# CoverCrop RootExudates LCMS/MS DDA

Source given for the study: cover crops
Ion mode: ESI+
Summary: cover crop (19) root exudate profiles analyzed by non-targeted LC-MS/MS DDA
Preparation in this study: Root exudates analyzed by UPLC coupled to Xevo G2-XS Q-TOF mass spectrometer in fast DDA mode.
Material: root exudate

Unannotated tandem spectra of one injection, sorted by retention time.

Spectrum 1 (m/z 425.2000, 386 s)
100.1149 47
104.9653 14
114.0900 49
114.0952 100
166.1269 24
175.0629 26
196.1694 18
209.1686 27
213.1635 19
223.0993 16
227.1828 23
265.2261 16
268.2150 18
268.7169 22
277.1742 16
279.2001 18
293.7423 16
316.1454 19
323.2320 16
378.3155 19
397.3184 21
398.3200 21

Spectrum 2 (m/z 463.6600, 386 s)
100.1134 10
114.0930 100
131.0899 11
138.1276 13
196.1674 12
197.1738 10
207.0670 11
212.1724 11
213.2100 26
220.1865 11
232.1492 13
245.1900 11
265.1313 17
268.2100 10
305.8693 13
325.2511 11
326.2745 16
326.2971 16
359.2801 10
391.2567 14
428.1865 12
446.1742 11

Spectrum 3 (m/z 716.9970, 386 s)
376.1238 45
418.0909 61
476.8120 100
509.3943 51
514.5555 70
635.2969 51
708.5067 61

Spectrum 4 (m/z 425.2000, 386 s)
100.1129 20
111.0514 16
114.0931 100
115.1003 16
164.1449 10
166.1223 15
175.0621 20
196.1689 13
196.1797 14
213.1697 12
213.1976 17
220.1870 17
228.1715 19
266.2120 11
278.1858 12
279.0650 12
302.1009 11
315.1111 14
322.2569 11
340.0140 12
361.3014 18
407.2027 11

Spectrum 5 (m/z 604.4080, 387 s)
159.1101 100
177.0739 47
210.0696 70
260.1537 65
266.1766 55
284.2228 58
323.2421 57
341.7344 49
385.1907 77
484.3861 63
509.6647 46
528.3638 55
531.4011 68
533.8544 50
550.0420 55
561.6854 54
571.0513 65
582.9176 66
586.3267 62
588.3885 59
588.9102 55
593.6241 65

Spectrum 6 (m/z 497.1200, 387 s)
149.0225 20
171.0094 12
193.0439 9
193.0527 26
207.0694 10
213.2091 9
251.0935 100
251.1048 27
252.0962 15
265.1085 46
276.7296 30
279.2122 8
287.0965 9
291.0953 19
301.2532 9
396.7890 10
406.1087 12
409.2876 9
413.7828 15
439.0983 12
440.1109 14
480.1288 8

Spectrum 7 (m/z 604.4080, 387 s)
128.0508 27
147.1021 25
167.0429 32
176.0197 30
248.9942 55
249.1351 28
250.1518 32
267.0766 28
315.1328 37
402.8262 34
415.6953 31
417.7616 26
418.3664 30
426.3329 32
466.8924 42
484.8911 100
486.0332 26
519.7122 32
533.4020 26
561.7004 36
588.1133 31
595.9210 35

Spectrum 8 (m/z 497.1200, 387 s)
139.1216 13
149.0228 78
167.1284 13
193.0443 17
193.0528 56
207.0656 34
210.1599 20
251.0952 100
252.0874 13
252.1117 17
265.1066 77
266.2256 21
273.0823 13
283.2623 35
291.0793 30
305.7469 13
347.2643 14
370.3518 17
411.0427 16
439.0960 32
439.1170 30
497.1251 54

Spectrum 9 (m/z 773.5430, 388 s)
100.0499 1
219.0886 1
221.1867 3
258.0721 1
351.1795 1
368.1811 1
401.1360 1
406.1189 1
595.9511 1
612.1459 1
641.1790 1
667.9461 1
670.3419 1
672.2743 1
677.8568 1
694.6585 1
721.6522 1
726.4570 1
731.8399 2
739.4230 1
765.0862 1
773.5526 100

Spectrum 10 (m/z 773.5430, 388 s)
98.0659 1
251.1404 1
253.1515 1
257.1905 1
277.2320 1
374.8855 1
379.2106 1
380.1104 1
516.2646 1
526.6993 1
562.1982 1
592.8515 1
625.4910 1
630.4048 1
652.3458 1
684.8391 1
697.7651 1
732.3770 1
738.8937 1
757.2490 1
758.1678 1
773.5527 100

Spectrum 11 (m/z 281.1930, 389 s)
72.0434 4
83.0844 5
100.0400 100
182.1188 56

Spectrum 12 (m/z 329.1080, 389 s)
55.0539 65
128.9509 96
133.9866 71
139.9962 43
141.0566 51
146.0554 46
159.1245 43
165.0305 51
199.0010 45
202.0122 90
202.1437 45
204.0664 100
212.0852 88
219.0796 61
238.1477 57
240.0246 45
241.1162 45
270.2246 49
276.1411 47
287.6968 45
289.2081 76
313.1523 61

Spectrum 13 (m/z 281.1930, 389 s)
83.0861 10
100.0400 100
116.0499 5
182.1196 61

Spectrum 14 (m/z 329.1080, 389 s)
85.0380 40
126.1205 59
131.0862 60
143.1255 65
150.1007 56
156.1083 65
157.0002 48
163.0818 46
174.0586 43
187.0547 48
195.1099 52
204.9875 57
207.0253 43
207.1024 43
215.0571 51
247.1187 100
248.1470 65
249.2174 84
267.1483 49
271.1082 56
272.1467 100
312.2743 48

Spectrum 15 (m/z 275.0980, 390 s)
77.0415 20
91.0524 15
93.0816 11
105.0334 100
105.0721 9
117.0696 11
131.0899 17
135.0831 11
141.0654 10
154.0793 10
155.0909 11
159.0804 16
168.0999 12
176.0355 22
183.1168 15
183.1277 11
184.1178 10
187.1253 10
201.1581 10
211.1125 27
230.0992 10
258.0829 9

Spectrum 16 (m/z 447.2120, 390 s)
114.0919 100
169.0841 35
189.1103 61
267.0628 33
267.0884 34
277.0138 40
280.0658 44
289.1451 55
289.2483 38
302.1629 53
303.0731 32
305.0991 40
311.1575 33
317.0901 31
322.2576 45
355.0920 52
366.9412 91
369.8112 41
390.2707 38
401.1791 34
429.1116 79
430.1187 37

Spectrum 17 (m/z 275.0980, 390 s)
77.0421 14
91.0520 21
91.0576 26
105.0348 100
105.0732 12
107.0502 17
111.0792 33
111.0873 19
117.0700 27
135.0827 29
138.0654 11
143.0863 16
145.0312 14
152.0632 11
155.0861 35
155.0951 14
173.0618 12
183.1177 17
196.0943 14
211.1150 17
258.0882 14
258.1139 21

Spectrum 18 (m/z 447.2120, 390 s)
86.0679 55
155.1339 57
196.1847 68
211.1590 57
213.1940 55
233.0734 62
233.2051 63
235.0244 90
266.2217 84
284.2385 72
287.0886 88
293.9442 57
307.1610 78
348.2115 82
360.1092 100
366.1719 87
381.2746 60
397.2097 58
403.2197 63
406.1261 100
429.0956 76
429.2621 80

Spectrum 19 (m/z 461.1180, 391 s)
189.0550 5
207.0651 21
265.1075 100
266.1115 7

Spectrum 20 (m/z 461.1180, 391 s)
207.0673 19
265.1081 100
266.1110 12

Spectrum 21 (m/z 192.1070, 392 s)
68.9803 4
91.0545 100
116.0544 5
117.0609 21
119.0475 54
119.0553 47
120.0567 8
149.0227 5
151.0557 8
152.0589 5
178.0778 12
178.0866 5

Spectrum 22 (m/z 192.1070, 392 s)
89.0429 14
91.0522 65
91.0601 73
104.0496 15
106.0658 12
110.0093 17
117.0564 30
117.0660 28
118.0662 14
119.0466 77
119.0533 100
119.0597 21
132.0471 12
144.0435 23
144.0533 16
148.0182 15
149.0286 25
149.0396 22
151.0497 14
151.0578 12
165.0652 14
177.0290 14

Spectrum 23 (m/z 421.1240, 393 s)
114.0871 8
127.0468 5
131.0488 4
133.0285 9
149.0255 100
150.0267 4
156.0956 5
157.0471 7
189.0557 72
190.0564 7
207.0666 76
215.0905 7
215.1280 7
224.0687 5
247.1014 48
248.0929 5
248.1012 7
255.1137 5
277.0725 77
278.0744 13
335.1145 8

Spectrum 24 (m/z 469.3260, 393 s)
96.0829 7
96.0881 7
100.1122 10
112.1076 7
114.0927 100
132.1118 7
166.1264 10
181.1910 8
190.1333 6
196.1671 10
197.0881 7
228.1539 8
238.1951 10
251.1561 12
266.2042 11
267.2283 7
351.1466 10
355.2284 9
357.1508 7
370.1399 12
397.2954 10
397.3170 14

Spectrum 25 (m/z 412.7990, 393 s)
114.0923 92
149.0232 100
149.0297 45
196.1744 19
202.0618 12
207.0669 41
225.1109 9
226.2119 9
227.1350 8
228.1639 8
229.0546 11
264.1762 11
265.2337 18
266.2174 12
284.2428 17
290.1219 13
312.1995 9
322.1580 9
363.1896 8
366.2812 8
373.1499 18
398.3031 9

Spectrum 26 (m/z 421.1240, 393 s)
111.0481 5
115.0532 6
129.0494 10
149.0238 100
157.0229 7
157.0525 7
189.0569 71
191.0689 9
196.1838 6
207.0625 65
207.0726 42
219.1647 7
247.0963 39
248.1021 10
266.2075 6
277.0713 93
278.1461 8
335.1052 5
335.1133 14
335.1293 11
394.1501 6
394.2878 7

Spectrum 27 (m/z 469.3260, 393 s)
114.0900 100
114.0983 32
115.0917 8
115.1001 9
133.0860 8
184.0217 7
196.1785 13
213.1979 11
227.1702 7
228.1577 15
228.1702 12
282.2610 11
312.2516 7
326.1182 11
343.3100 10
362.1880 8
379.3302 8
388.2014 7
395.3440 7
397.3036 28
422.3466 15
469.3302 10

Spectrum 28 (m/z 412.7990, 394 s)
96.0821 15
100.1151 19
114.0855 44
114.0955 100
115.0971 25
139.0779 31
149.0251 97
155.1297 14
166.1185 16
189.0599 29
207.0680 39
224.2109 29
235.1295 17
265.2434 18
266.2279 14
283.2313 21
287.0762 15
297.0397 29
373.1489 56
373.2099 29
397.2965 15
397.3145 33

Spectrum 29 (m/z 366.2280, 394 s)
267.1523 100
268.1584 9
284.1812 48
285.1794 4
326.1768 4
349.2297 16

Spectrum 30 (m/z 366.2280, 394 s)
267.1523 100
268.1602 18
284.1794 53
326.1324 5
349.2270 13

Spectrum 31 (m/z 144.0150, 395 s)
62.9793 4
89.0395 93
90.0422 4
90.0498 5
116.0509 100
117.0545 24
127.0532 4
129.0729 6

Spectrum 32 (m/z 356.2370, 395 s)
83.0863 4
100.1105 10
114.0914 100
114.0972 30
128.1436 5
138.1292 6
166.0065 5
166.1211 13
171.0711 5
183.0854 4
190.1547 5
196.1724 7
196.1812 5
213.1910 4
213.1998 6
265.2309 9
266.2072 13
275.0757 5
313.1946 4

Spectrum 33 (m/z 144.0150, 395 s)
62.9322 4
79.0548 4
89.0400 98
90.0400 5
90.0438 12
104.0111 5
115.0547 12
116.0491 100
116.0552 56
117.0511 14
117.0588 16
118.0700 6
129.0562 6
129.0658 10

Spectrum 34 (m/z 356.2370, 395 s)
83.0894 5
95.0861 6
96.0824 8
100.1165 13
101.1162 6
114.0907 100
114.0974 40
115.0952 11
117.1413 6
132.0473 6
138.1259 11
161.0594 6
166.1214 8
185.1244 6
196.1718 35
197.1791 6
202.0607 10
213.1996 6
229.8865 6
265.2354 9
266.2157 12
274.1712 10

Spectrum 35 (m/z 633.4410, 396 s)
167.0862 55
175.0955 78
218.0961 89
239.9008 60
264.1698 53
286.2234 51
301.1254 84
325.1453 53
357.2854 58
399.2060 56
407.0527 60
419.2931 58
439.8339 76
445.2263 53
470.2782 60
510.8854 56
515.3530 55
519.8325 78
589.2015 62
606.7567 100
615.2307 67
615.7873 65

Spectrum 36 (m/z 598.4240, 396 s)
114.0947 32
265.2304 19
266.2064 21
266.2172 75
283.2393 38
284.2241 100
297.2152 30
301.2586 17
396.3202 22
397.3068 70
398.3196 15
414.3266 37
448.3565 13
466.3577 30
466.3792 31
467.3418 89
467.3577 54
580.4164 16
580.4399 89
581.4299 40
581.4447 17
590.9263 23

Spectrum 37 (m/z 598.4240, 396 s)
114.0916 47
265.2284 14
266.2140 68
283.2400 23
283.2506 18
284.2143 32
284.2308 29
301.2447 26
301.2585 20
313.1647 14
328.0656 16
378.3177 15
396.3266 26
397.2984 42
397.3138 46
466.3658 20
467.3450 100
467.3695 20
527.4153 27
580.4175 23
580.4460 46
581.4397 37

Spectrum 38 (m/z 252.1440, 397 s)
111.0535 8
117.0527 8
117.0589 6
182.1003 8
194.0993 100
196.1136 20
197.1241 6
208.1076 10
209.1210 7
210.1275 6
236.1408 21
237.1532 41

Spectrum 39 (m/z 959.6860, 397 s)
273.8928 1
716.2034 1
723.6389 1
745.2481 1
772.6900 1
803.1363 1
851.4081 1
860.4984 1
862.3505 1
869.6659 1
907.7810 1
911.3912 1
951.5916 1
959.6765 100

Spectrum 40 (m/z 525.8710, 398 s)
100.0760 10
113.1070 11
114.0924 100
196.1719 20
198.1489 8
213.1954 11
220.1853 14
228.1631 14
229.1590 18
265.2334 17
268.2181 20
268.7155 13
323.2660 9
332.0261 9
344.7852 9
359.7813 13
378.3067 11
378.3272 12
391.3214 21
393.1033 9
397.3114 21
454.3623 19

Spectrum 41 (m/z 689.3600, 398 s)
89.0608 46
99.0452 39
205.1069 42
208.1735 34
217.0909 37
249.1680 44
266.1812 34
325.1604 37
338.1580 44
385.2209 37
388.2615 36
425.2363 45
451.8346 35
499.2076 100
523.2723 40
531.9208 55
565.0305 42
625.8817 35
632.9227 60
635.5011 37
672.3359 54
680.9294 37

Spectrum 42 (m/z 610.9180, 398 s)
127.0423 47
131.0912 51
160.0804 53
184.1735 54
303.1405 59
311.2419 63
354.2565 56
410.3384 65
411.2892 51
418.8580 50
434.0209 49
466.8682 73
479.0799 53
491.2065 70
509.4093 64
510.7098 50
521.1667 49
523.0071 100
544.7007 51
584.1651 60
593.4583 49
601.9095 66

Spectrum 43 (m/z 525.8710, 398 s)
114.0906 100
114.0964 53
196.1714 24
210.1480 17
266.2118 23
267.2166 14
268.2162 24
276.7279 18
277.2334 22
296.2412 18
341.2466 14
348.6618 24
352.7909 25
353.3015 37
360.2718 24
361.2949 22
380.3023 15
397.3124 29
426.9315 16
491.4060 14
492.3947 14
509.3480 14

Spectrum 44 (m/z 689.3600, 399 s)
89.0618 3
89.0721 9
205.1088 3
217.2057 3
243.1569 3
245.1518 3
296.0992 4
402.8008 5
449.0931 3
487.5310 5
548.6783 3
552.4168 10
570.4401 4
581.3414 4
589.1875 6
593.0841 3
626.2723 3
643.0915 6
648.1599 3
667.0614 3
680.5151 3
689.3688 100

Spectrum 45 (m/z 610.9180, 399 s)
100.1161 51
112.1087 49
184.1696 66
228.1669 100
236.0655 35
263.1263 40
266.2211 51
284.2220 34
284.2336 32
311.2421 37
333.1581 39
354.2537 30
409.3457 32
410.2997 44
434.8390 42
436.6800 36
491.4095 47
498.6870 30
570.0685 30
574.9471 32
576.2656 34
593.2744 40

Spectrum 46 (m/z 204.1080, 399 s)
77.0397 24
79.0545 42
79.0627 6
105.0341 100
106.0382 8
113.0695 4
122.0604 57

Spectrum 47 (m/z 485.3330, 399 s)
100.1128 5
166.1219 10
166.1321 7
265.2343 5
266.2123 100
267.2174 12
267.2281 4
283.2387 44
284.2226 50
301.2458 9
301.2585 8
467.3496 7

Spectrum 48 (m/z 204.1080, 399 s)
77.0384 13
77.0458 10
79.0552 47
83.0863 6
105.0336 100
106.0376 4
122.0618 49

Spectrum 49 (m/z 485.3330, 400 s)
100.1122 5
166.1221 18
249.1853 4
265.2266 16
266.2123 100
267.2143 8
283.2392 21
283.2538 5
284.2242 46
284.2390 12
285.2298 8
301.2459 11
403.3118 5
467.3488 10

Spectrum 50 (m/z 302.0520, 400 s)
97.0678 86
109.0987 37
119.0855 56
121.0439 85
131.0856 39
139.0332 37
140.0705 39
141.0469 51
150.1233 41
161.0917 44
177.0965 100
189.0642 37
214.1325 71
221.0771 81
221.1655 46
225.0904 49
226.0617 41
231.1826 53
242.1886 76
266.1777 44
283.2306 75
284.2359 71

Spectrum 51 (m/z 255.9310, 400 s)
102.0470 17
128.0501 10
129.0576 100
130.0608 8
238.1618 4

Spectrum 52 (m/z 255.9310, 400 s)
102.0469 20
128.0509 9
129.0575 100
130.0609 9

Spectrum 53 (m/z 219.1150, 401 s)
94.0643 6
108.0831 5
117.0577 13
118.0660 100
130.0634 8
130.0697 7
141.0113 6
144.0676 6
145.0715 15
145.0797 19

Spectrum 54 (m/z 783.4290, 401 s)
118.0851 1
134.0906 2
407.1200 4
408.2463 2
534.2450 1
554.5898 1
567.7856 3
571.4045 1
593.1141 1
601.9171 1
603.1782 2
708.0139 1
708.3101 1
733.1873 3
737.3611 3
748.4753 2
751.7949 1
756.2218 1
761.2567 2
772.9756 1
775.8784 2
783.4388 100

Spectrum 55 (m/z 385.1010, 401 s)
99.1159 4
123.0022 6
123.0128 6
155.9990 11
202.9618 97
203.9624 8
220.9729 100
221.9792 8

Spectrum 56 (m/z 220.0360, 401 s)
91.0554 6
117.0577 13
118.0649 100
118.0742 17
130.0657 29
145.0775 6
145.0863 10
146.0802 6

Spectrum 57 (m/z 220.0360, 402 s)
91.0534 7
117.0554 6
117.0605 12
118.0680 100
119.0699 8
128.0536 4
130.0658 19
130.0741 6
135.1001 5
145.0773 12
179.0378 8
203.1488 7
206.1199 4

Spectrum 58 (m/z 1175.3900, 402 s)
401.0948 32
407.1113 100
791.2464 43
796.2122 49
796.7028 27
984.8014 33
985.2867 84
985.7802 86
986.2816 45
1169.3549 25

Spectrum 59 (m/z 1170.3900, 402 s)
407.1129 15
791.2325 100
791.7337 50
792.2344 36
792.7344 8
980.2864 13
980.7892 37
981.2868 29
981.7875 15
982.2789 7

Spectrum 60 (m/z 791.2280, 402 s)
407.1110 100
408.1148 12
791.2332 49
